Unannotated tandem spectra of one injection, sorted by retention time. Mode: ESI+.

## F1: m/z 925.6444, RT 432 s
#Peak m/z	I
133.083	1
215.124	1
221.137	1
245.139	1
253.172	1
271.236	1
285.176	1
309.280	3
310.281	1
479.354	1
864.568	1
865.582	1
921.542	3
921.581	5
921.693	2
922.579	3
922.703	1
923.015	1
923.608	2
925.642	100

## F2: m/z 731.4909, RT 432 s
#Peak m/z	I
89.061	2
133.088	4
147.105	1
177.110	2
184.071	1
217.140	1
221.134	1
235.168	1
237.164	1
264.275	1
283.174	1
283.262	2
287.179	1
301.164	1
309.284	2
310.264	1
327.200	1
329.318	1
427.266	1
435.221	1
449.233	1
469.340	1
513.318	1
515.401	1
685.203	1
705.697	1
713.544	3
714.457	1
716.407	1
717.482	1
728.440	3
728.547	1
728.951	2
729.448	4
729.982	1
731.490	100

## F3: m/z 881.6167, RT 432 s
#Peak m/z	I
89.062	1
119.085	1
133.085	1
177.110	1
309.278	5
310.279	1
820.577	1
823.579	1
877.546	3
877.675	2
878.060	1
878.560	3
878.668	1
879.451	1
879.542	2
879.599	2
881.617	100

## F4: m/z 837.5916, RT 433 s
#Peak m/z	I
89.059	1
133.089	1
177.114	1
199.133	1
215.127	1
263.201	1
283.261	1
307.261	1
309.278	3
316.286	1
385.268	1
651.532	1
652.532	1
777.856	1
779.553	1
818.515	1
833.522	3
833.646	1
833.982	1
834.519	4
834.631	1
835.523	4
835.580	1
837.589	100

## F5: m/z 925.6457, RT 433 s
#Peak m/z	I
89.061	2
133.085	2
215.129	1
283.259	1
295.225	1
309.279	2
376.222	1
465.326	1
921.510	1
921.575	3
921.688	3
922.008	1
922.228	1
922.572	3
922.692	1
923.532	1
923.609	2
923.702	1
925.644	100

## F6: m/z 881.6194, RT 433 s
#Peak m/z	I
89.057	1
177.118	1
309.281	2
877.552	2
877.665	2
878.486	1
878.555	2
878.811	1
879.005	1
879.570	1
881.617	100

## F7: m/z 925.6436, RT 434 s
#Peak m/z	I
89.061	1
133.087	1
177.116	1
183.172	1
309.279	3
863.570	1
905.228	1
921.579	3
921.695	2
922.013	1
922.515	1
922.582	2
922.642	1
922.699	2
923.553	1
923.616	2
923.688	1
925.643	100

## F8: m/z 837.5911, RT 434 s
#Peak m/z	I
133.085	1
177.111	1
283.261	1
309.280	4
651.526	1
652.531	1
833.481	1
833.529	2
833.651	1
834.515	2
834.618	1
835.010	1
835.460	1
835.561	2
837.590	100

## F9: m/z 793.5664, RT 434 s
#Peak m/z	I
85.105	1
121.103	1
133.087	1
184.072	1
215.131	1
283.260	1
309.279	4
310.282	1
357.234	1
435.229	1
471.355	1
676.872	1
731.470	1
736.470	1
759.584	1
773.505	1
775.532	1
789.427	1
789.503	5
789.614	1
790.005	2
790.437	1
790.509	4
790.601	1
791.020	1
791.484	3
791.537	3
792.003	1
793.564	100

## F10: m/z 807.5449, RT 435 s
#Peak m/z	I
89.060	1
133.087	1
184.075	2
221.140	1
283.264	2
284.271	1
307.268	1
309.275	2
551.305	1
552.297	1
786.565	1
803.526	1
803.596	1
803.994	1
804.515	4
804.579	1
805.013	2
805.509	2
805.566	1
807.545	100

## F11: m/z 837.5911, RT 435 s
#Peak m/z	I
89.059	1
261.221	1
309.277	1
310.283	1
651.529	1
833.454	1
833.544	2
833.632	1
834.529	2
835.544	2
837.592	100

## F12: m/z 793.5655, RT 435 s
#Peak m/z	I
89.061	1
149.135	1
169.126	1
173.099	1
199.132	1
201.112	1
215.123	1
215.142	1
275.201	1
283.262	1
309.276	1
310.280	1
789.504	2
789.606	1
790.449	1
790.494	2
790.547	1
790.612	1
790.804	1
791.027	1
791.441	2
791.516	2
791.971	1
793.565	100

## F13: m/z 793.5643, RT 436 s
#Peak m/z	I
89.059	1
133.086	1
137.097	1
141.070	1
191.128	1
215.127	1
283.259	1
309.276	1
310.282	1
323.250	1
735.516	1
786.461	1
789.430	1
789.482	1
789.973	1
790.502	2
791.005	1
791.473	2
791.537	1
791.789	1
793.563	100

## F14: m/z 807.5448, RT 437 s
#Peak m/z	I
177.115	1
184.071	2
283.262	2
284.267	2
551.304	1
803.505	1
803.595	1
804.003	1
804.516	3
804.582	1
805.012	3
805.511	2
805.587	1
807.545	100

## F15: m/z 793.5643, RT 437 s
#Peak m/z	I
133.103	1
183.210	1
184.076	1
205.094	1
215.127	1
283.266	1
309.279	1
789.433	1
789.499	1
789.612	2
790.001	1
790.487	2
790.605	1
791.004	1
791.451	1
791.509	1
791.568	1
793.564	100

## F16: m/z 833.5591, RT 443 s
#Peak m/z	I
89.060	1
133.089	1
177.116	1
191.135	1
215.125	1
216.131	1
227.131	1
309.279	2
310.281	1
812.581	1
829.523	1
829.610	1
830.546	1
830.595	1
831.471	1
831.523	1
831.597	1
833.559	100

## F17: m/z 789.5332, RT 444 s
#Peak m/z	I
89.061	1
133.085	1
177.113	1
309.280	3
310.283	3
311.292	1
507.283	1
785.574	2
786.585	1
787.481	1
787.524	1
787.581	1
789.533	100

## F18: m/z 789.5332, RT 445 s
#Peak m/z	I
89.059	1
121.104	1
133.084	1
184.071	1
215.132	1
241.256	1
283.274	1
309.279	3
310.283	1
507.287	1
593.314	1
785.573	2
786.584	1
787.496	1
789.533	100

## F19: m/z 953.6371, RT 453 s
#Peak m/z	I
89.061	1
133.087	2
215.122	1
283.259	1
309.277	1
310.285	1
311.296	2
313.298	1
669.368	1
849.083	1
949.608	2
949.670	2
950.092	1
950.613	1
950.677	2
951.612	2
951.679	1
952.105	1
953.639	100

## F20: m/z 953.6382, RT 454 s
#Peak m/z	I
89.060	1
309.281	1
311.293	2
312.295	2
327.170	1
451.303	1
523.355	1
669.374	1
949.556	1
949.606	2
949.671	2
950.071	1
950.624	1
950.695	1
951.104	1
951.612	2
952.089	1
953.637	100

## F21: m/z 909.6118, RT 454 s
#Peak m/z	I
133.091	1
177.113	1
215.129	1
309.278	2
311.296	2
312.294	1
323.258	1
437.333	1
613.908	1
625.340	1
905.574	3
905.641	2
906.061	1
906.578	1
906.672	1
907.111	1
907.439	1
907.571	2
908.081	3
909.612	100

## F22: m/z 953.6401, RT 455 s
#Peak m/z	I
133.084	1
311.294	1
312.300	1
523.363	2
669.389	1
933.591	1
949.616	1
949.681	2
950.583	1
950.630	1
951.602	2
951.646	2
952.051	1
952.120	1
953.638	100

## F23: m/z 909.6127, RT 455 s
#Peak m/z	I
89.061	1
199.133	1
215.136	1
229.139	1
309.278	1
311.292	1
312.303	1
323.253	1
625.350	1
905.545	1
905.665	1
906.042	1
906.601	1
906.651	1
906.700	1
907.592	3
908.062	2
909.612	100

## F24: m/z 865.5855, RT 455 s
#Peak m/z	I
89.059	1
91.056	1
133.083	1
177.124	1
213.111	1
215.130	1
239.165	1
267.126	1
307.262	1
309.276	2
311.288	2
312.297	1
353.299	1
449.225	1
482.270	1
520.820	1
581.326	1
616.370	1
642.760	1
657.640	1
658.412	1
691.743	1
785.320	1
861.410	1
861.596	2
861.627	2
862.049	1
862.546	2
862.642	1
863.043	1
863.099	1
863.553	7
864.052	6
865.585	100

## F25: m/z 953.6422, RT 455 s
#Peak m/z	I
177.119	1
247.241	1
283.266	1
309.283	1
311.295	1
312.296	1
481.353	1
483.367	1
523.355	2
524.359	1
669.381	1
670.366	1
935.576	1
949.626	3
949.676	2
950.563	1
950.605	2
951.612	2
952.110	1
953.639	100

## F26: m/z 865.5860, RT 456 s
#Peak m/z	I
89.058	1
215.137	1
235.130	1
239.166	1
283.265	1
309.281	2
311.295	1
312.303	1
325.275	1
329.164	1
523.368	1
581.303	1
689.417	1
853.054	1
861.559	2
861.660	1
862.548	1
862.613	1
863.555	8
864.049	4
865.586	100

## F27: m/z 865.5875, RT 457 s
#Peak m/z	I
133.086	1
167.101	1
189.117	1
199.134	1
215.125	1
283.265	1
309.279	2
311.294	1
312.281	1
321.245	1
405.209	1
523.312	1
581.308	1
816.532	1
844.603	1
861.561	2
861.636	2
862.018	1
862.066	1
862.535	2
862.592	2
863.550	8
864.055	9
865.587	100

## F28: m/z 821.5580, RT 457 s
#Peak m/z	I
95.086	1
97.060	1
133.089	1
184.071	1
189.094	1
189.123	1
215.126	1
221.135	1
239.240	1
245.139	1
283.267	2
309.279	4
310.285	2
311.296	2
323.237	1
367.251	1
371.235	1
373.221	1
381.314	1
449.326	1
537.255	1
537.287	1
566.406	1
569.314	1
581.357	1
691.444	1
740.982	1
809.092	1
817.525	2
817.989	1
818.497	3
818.981	1
819.033	1
819.526	18
820.021	8
821.561	100

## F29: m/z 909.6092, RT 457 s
#Peak m/z	I
87.044	1
101.064	1
177.165	1
183.141	1
283.024	1
283.262	1
295.212	1
300.289	1
301.223	1
309.280	2
311.296	2
321.241	1
337.234	1
492.383	1
495.351	1
523.361	1
625.350	1
626.334	1
649.910	1
733.446	1
851.582	1
889.656	1
896.559	1
905.543	1
905.602	3
905.716	1
906.045	1
906.568	2
906.631	1
907.041	1
907.566	3
907.626	3
907.716	1
908.000	1
908.053	1
909.614	100

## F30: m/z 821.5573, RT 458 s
#Peak m/z	I
89.061	1
133.084	1
177.105	1
181.123	1
187.131	1
215.127	1
233.175	1
265.172	1
283.262	1
307.255	1
309.282	4
310.291	1
311.294	1
411.297	1
505.293	1
537.285	1
538.297	1
692.913	1
744.474	1
778.482	1
803.499	1
807.524	1
817.540	3
817.593	1
817.643	1
818.003	2
818.531	2
818.611	1
818.994	1
819.008	1
819.100	1
819.522	16
820.022	15
821.558	100

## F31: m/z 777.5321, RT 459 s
#Peak m/z	I
89.058	2
152.110	1
199.135	2
213.112	1
239.178	1
283.261	2
287.194	1
309.282	5
310.283	1
311.295	3
493.260	1
768.506	1
773.504	2
773.582	1
773.972	3
774.497	4
775.143	1
775.395	1
775.503	29
776.001	17
777.534	100

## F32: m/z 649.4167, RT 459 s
#Peak m/z	I
117.089	3
133.084	6
137.106	4
175.133	6
177.114	4
184.074	10
199.128	4
233.176	2
271.259	3
283.263	3
285.275	2
307.261	4
309.281	8
311.294	30
312.297	7
316.183	2
323.301	3
367.273	2
387.773	2
613.421	2
638.434	4
638.920	3
645.403	3
645.453	12
645.901	10
646.457	47
646.942	11
647.386	7
647.435	12
647.477	12
647.539	2
649.416	100

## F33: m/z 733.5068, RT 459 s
#Peak m/z	I
89.060	3
133.082	2
144.077	1
175.107	1
177.116	2
199.129	1
215.128	3
243.122	1
263.157	1
265.249	1
283.256	1
284.266	1
298.694	1
309.192	1
309.281	8
310.282	2
311.295	4
312.289	1
353.225	1
449.241	2
575.349	1
631.433	1
693.463	1
714.456	1
714.476	1
729.459	1
729.513	1
729.797	2
729.951	2
730.116	1
730.459	4
730.940	1
730.975	2
731.473	19
731.969	12
733.506	100

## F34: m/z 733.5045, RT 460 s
#Peak m/z	I
89.062	1
119.098	1
133.085	2
145.051	1
187.136	1
191.108	1
199.130	2
201.108	1
215.127	2
221.140	2
235.122	1
277.224	1
283.265	2
284.266	1
293.207	1
309.281	6
311.295	4
312.293	2
321.244	1
409.243	1
419.329	1
481.329	1
533.286	1
634.376	1
647.358	1
723.463	1
729.959	1
730.461	7
730.565	1
730.966	5
731.477	22
731.642	1
731.974	14
733.506	100

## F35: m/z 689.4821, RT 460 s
#Peak m/z	I
81.039	2
89.062	3
133.087	7
135.119	2
149.129	2
177.128	1
199.132	4
215.126	2
228.201	1
239.172	2
265.162	2
267.219	1
283.269	2
309.280	13
311.296	9
312.302	4
321.239	1
323.298	2
325.270	1
375.197	1
416.242	1
446.289	1
483.366	2
573.864	1
681.013	1
685.772	1
685.920	1
686.445	5
686.951	8
687.439	12
687.908	2
687.950	3
689.481	100

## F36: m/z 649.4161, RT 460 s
#Peak m/z	I
89.056	5
117.096	3
133.087	9
147.118	5
165.104	3
175.132	8
177.110	6
184.082	3
193.144	4
199.132	8
203.071	4
204.156	4
233.174	8
245.134	3
265.167	3
283.263	8
291.218	3
309.226	3
309.278	11
310.286	3
311.299	35
312.295	5
447.326	3
473.335	3
551.406	3
614.421	4
645.446	18
645.893	5
646.461	50
646.930	10
647.397	6
647.463	24
649.416	100

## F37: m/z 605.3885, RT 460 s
#Peak m/z	I
89.059	6
95.087	2
99.117	2
133.083	8
177.111	5
178.100	1
199.126	3
276.149	2
283.258	3
301.168	2
309.281	3
310.275	2
311.293	21
312.300	5
329.301	2
411.361	2
425.245	2
453.309	2
475.285	2
501.798	2
512.335	2
527.333	2
587.473	2
594.401	2
597.263	2
600.916	2
601.412	2
601.453	2
602.380	11
602.428	30
602.903	6
603.026	2
603.436	14
603.882	5
605.390	100

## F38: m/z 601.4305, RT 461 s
#Peak m/z	I
89.057	4
95.086	3
123.077	2
147.088	2
155.139	2
158.153	2
170.192	2
177.121	3
191.138	3
199.134	3
211.138	3
215.120	3
265.248	3
309.280	7
311.296	21
335.291	2
341.314	3
345.229	2
425.329	4
478.345	2
515.188	2
581.457	2
591.366	3
594.419	4
598.397	35
598.463	2
598.902	17
599.393	18
599.460	10
599.903	4
601.432	100

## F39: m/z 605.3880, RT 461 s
#Peak m/z	I
89.060	3
101.058	3
133.088	4
147.116	2
175.094	3
177.110	3
199.136	2
240.153	2
254.124	2
283.259	7
303.188	2
309.278	5
311.296	22
312.296	2
394.727	3
411.353	2
416.283	2
569.332	2
577.328	2
585.462	2
594.896	3
601.391	3
601.869	4
602.376	6
602.433	29
602.906	6
603.344	4
603.395	11
603.866	5
605.389	100

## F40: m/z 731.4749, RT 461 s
#Peak m/z	I
79.047	4
89.061	6
117.089	5
133.087	17
177.110	8
199.134	12
213.109	4
227.194	5
241.185	4
253.136	4
277.215	7
280.155	4
283.267	6
309.283	36
310.287	6
311.292	16
312.300	8
321.246	6
363.257	4
449.239	5
570.477	4
593.441	5
703.470	4
711.519	4
723.808	4
727.440	6
727.487	4
727.776	6
727.964	5
728.120	13
728.454	21
728.985	10
729.453	26
729.563	6
729.942	9
731.476	100
